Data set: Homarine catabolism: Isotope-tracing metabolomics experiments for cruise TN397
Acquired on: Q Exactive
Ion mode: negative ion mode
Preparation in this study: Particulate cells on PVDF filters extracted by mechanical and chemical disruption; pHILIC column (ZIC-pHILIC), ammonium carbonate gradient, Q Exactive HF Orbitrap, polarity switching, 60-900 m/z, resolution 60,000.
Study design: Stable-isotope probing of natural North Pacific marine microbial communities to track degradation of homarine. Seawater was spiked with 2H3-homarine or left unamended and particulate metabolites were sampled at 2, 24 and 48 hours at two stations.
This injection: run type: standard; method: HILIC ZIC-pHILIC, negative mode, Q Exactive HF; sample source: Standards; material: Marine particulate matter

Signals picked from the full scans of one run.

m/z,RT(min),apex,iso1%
142.0403,16.21,8.2e4,-
177.0412,16.21,5.8e4,-
131.0434,16.21,4.8e4,-
185.0828,16.23,1.2e5,-
93.0197,16.23,5.5e4,-
172.0705,16.23,5.2e4,-
210.0593,16.23,4.6e4,-
61.0367,16.24,5.9e4,-
139.0616,16.24,4.2e4,-
226.0734,16.26,5.1e4,-
187.0733,16.26,3.9e4,-
150.9587,16.27,5.2e4,-
134.9810,16.29,2.1e5,-
162.0303,16.29,6.7e4,-
141.0297,16.29,5.8e4,-
61.0094,16.29,5.4e4,-
160.0702,16.29,4.9e4,-
237.0894,16.29,4.6e4,-
117.0448,16.32,8.2e4,-
229.0845,16.32,4.8e4,-
156.0407,16.32,4.2e4,-
115.0139,16.34,8.6e4,-
112.0506,16.35,4.8e4,-
61.0268,16.37,6.7e4,-
109.9410,16.37,5.5e4,-
102.0550,16.40,6.1e4,-
121.0591,16.40,6.0e4,-
232.0841,16.40,5.1e4,-
123.0667,16.44,4.4e4,-
96.0556,16.46,2.2e5,-
174.0780,16.46,1.0e5,-
107.0369,16.46,9.9e4,-
66.0166,16.46,6.0e4,-
99.0553,16.46,4.7e4,-
237.1244,16.46,3.9e4,-
217.0729,16.46,3.9e4,-
61.9960,16.48,4.5e5,-
61.0174,16.48,3.1e5,-
99.0077,16.48,4.9e4,-
187.0735,16.48,4.0e4,-
80.9158,16.49,5.2e4,-
61.0359,16.51,7.2e4,-
129.0548,16.51,4.6e4,-
118.9259,16.51,4.0e4,-
243.1002,16.52,6.2e4,-
241.0845,16.52,5.4e4,-
165.0411,16.52,5.3e4,-
103.0291,16.52,5.0e4,-
146.0464,16.52,4.8e4,-
137.0711,16.52,4.5e4,-
172.0704,16.52,3.9e4,-
190.0618,16.54,4.3e4,-
94.0287,16.55,1.8e5,-
117.0199,16.55,1.3e5,-
218.0682,16.55,5.4e4,-
149.0825,16.55,4.6e4,-
112.9846,16.55,4.3e4,-
207.0884,16.55,4.3e4,-
126.0187,16.57,4.9e4,-
255.1003,16.57,4.6e4,-
120.0193,16.58,1.5e5,-
89.9798,16.58,4.3e4,-
143.0355,16.60,9.2e4,-
196.0625,16.60,8.1e4,-
164.0652,16.60,6.4e4,-
147.0556,16.60,6.1e4,-
199.0735,16.60,5.8e4,-
224.0941,16.60,4.7e4,-
203.0573,16.60,4.7e4,-
218.1047,16.60,4.3e4,-
178.0729,16.60,3.8e4,-
87.0440,16.61,2.5e5,-
61.0088,16.61,4.5e4,-
138.0664,16.64,3.1e5,-
119.0241,16.64,2.3e5,-
144.0559,16.64,2.3e5,-
113.0346,16.64,2.2e5,-
114.0186,16.64,2.0e5,-
108.0557,16.64,1.8e5,-
190.0730,16.64,1.7e5,-
138.0300,16.64,1.5e5,-
137.0460,16.64,1.4e5,-
94.0400,16.64,1.1e5,-
191.0571,16.64,1.1e5,-
146.0545,16.64,1.0e5,-
213.0892,16.64,8.3e4,-
97.0033,16.64,8.1e4,-
85.0396,16.64,7.2e4,-
188.0937,16.64,7.0e4,-
132.0387,16.64,6.7e4,-
182.0565,16.64,6.1e4,-
182.0467,16.64,6.0e4,-
167.0568,16.64,5.7e4,-
227.0695,16.64,5.6e4,-
109.0033,16.64,4.7e4,-
177.0413,16.66,5.1e4,-
207.9530,16.66,4.6e4,-
199.0621,16.71,6.4e4,-
61.0431,16.71,4.7e4,-
108.0193,16.72,4.4e5,-
159.0669,16.72,4.4e5,-
146.0715,16.72,1.8e5,-
135.0667,16.72,1.5e5,-
108.0386,16.72,1.4e5,-
179.0569,16.72,1.0e5,-
68.0243,16.72,9.0e4,-
172.0511,16.72,7.7e4,-
93.0196,16.72,7.0e4,-
126.0664,16.72,5.1e4,-
89.9798,16.72,5.0e4,-
208.9497,16.74,5.8e4,-
172.0704,16.74,4.6e4,-
78.9177,16.74,4.1e4,-
101.0597,16.75,1.9e5,-
133.9843,16.75,1.7e5,-
61.0101,16.75,5.9e4,-
165.0410,16.75,4.0e4,-
100.9846,16.77,1.1e5,-
115.0058,16.77,7.6e4,-
123.0302,16.77,6.6e4,-
61.0367,16.77,4.9e4,-
158.0545,16.77,4.5e4,-
213.0737,16.78,7.7e4,-
543.9536,16.78,5.1e4,-
151.0699,16.78,4.6e4,-
237.1245,16.78,3.9e4,-
141.0006,16.81,6.4e4,-
143.9148,16.81,5.4e4,-
272.9245,16.81,4.0e4,-
122.0238,16.81,3.9e4,-
123.0190,16.83,1.5e5,-
115.0503,16.83,9.4e4,-
92.0131,16.83,5.5e4,-
160.0702,16.83,5.5e4,-
164.0571,16.83,5.4e4,-
168.0771,16.83,4.5e4,-
91.0390,16.83,3.8e4,-
119.0434,16.83,3.8e4,-
157.0114,16.85,6.0e4,-
158.0717,16.86,8.3e4,-
153.0298,16.86,5.7e4,-
222.9299,16.86,3.9e4,-
229.0844,16.88,4.3e4,-
134.0545,16.88,4.2e4,-
61.0175,16.91,3.5e5,-
128.0708,16.91,8.1e4,-
187.0732,16.91,4.9e4,-
127.0140,16.91,4.7e4,-
205.1595,16.91,4.5e4,-
249.1458,16.92,9.6e4,-
187.1448,16.92,7.0e4,-
214.0808,16.92,6.3e4,-
109.0033,16.92,4.9e4,-
117.0182,16.94,1.3e5,-
61.0270,16.94,7.5e4,-
99.0553,16.94,4.2e4,-
61.9960,16.95,4.5e5,-
135.0384,16.97,5.3e4,-
215.0938,16.97,4.5e4,-
153.0661,16.97,4.4e4,-
137.0541,17.00,6.9e4,-
214.0812,17.02,5.4e4,-
222.9297,17.02,4.4e4,-
156.9424,17.03,5.3e4,-
61.0089,17.03,4.2e4,-
164.0572,17.03,4.0e4,-
144.0195,17.03,3.9e4,-
203.0572,17.05,4.4e4,-
61.0048,17.08,7.9e4,-
107.0369,17.09,9.1e4,-
211.0735,17.09,5.6e4,-
112.0506,17.09,5.2e4,-
69.0163,17.09,4.7e4,-
167.0568,17.09,4.3e4,-
200.0575,17.11,7.8e4,-
118.9259,17.11,3.9e4,-
189.0415,17.11,3.8e4,-
190.0618,17.11,3.8e4,-
205.1595,17.12,4.9e4,-
103.0390,17.12,4.7e4,-
126.0664,17.12,3.9e4,-
136.0143,17.12,3.8e4,-
99.9247,17.14,8.7e4,-
165.0410,17.15,6.4e4,-
158.0545,17.15,4.5e4,-
107.0604,17.15,3.9e4,-
83.0320,17.17,4.5e4,-
187.0733,17.17,3.9e4,-
61.9961,17.19,4.8e5,-
168.0772,17.19,5.1e4,-
164.0572,17.19,4.9e4,-
96.0556,17.20,1.9e5,-
61.9982,17.20,1.0e5,-
155.0356,17.20,7.5e4,-
123.0384,17.20,7.3e4,-
170.0466,17.20,5.4e4,-
232.0841,17.20,5.0e4,-
131.0435,17.20,4.7e4,-
92.0131,17.20,4.7e4,-
220.0838,17.20,4.2e4,-
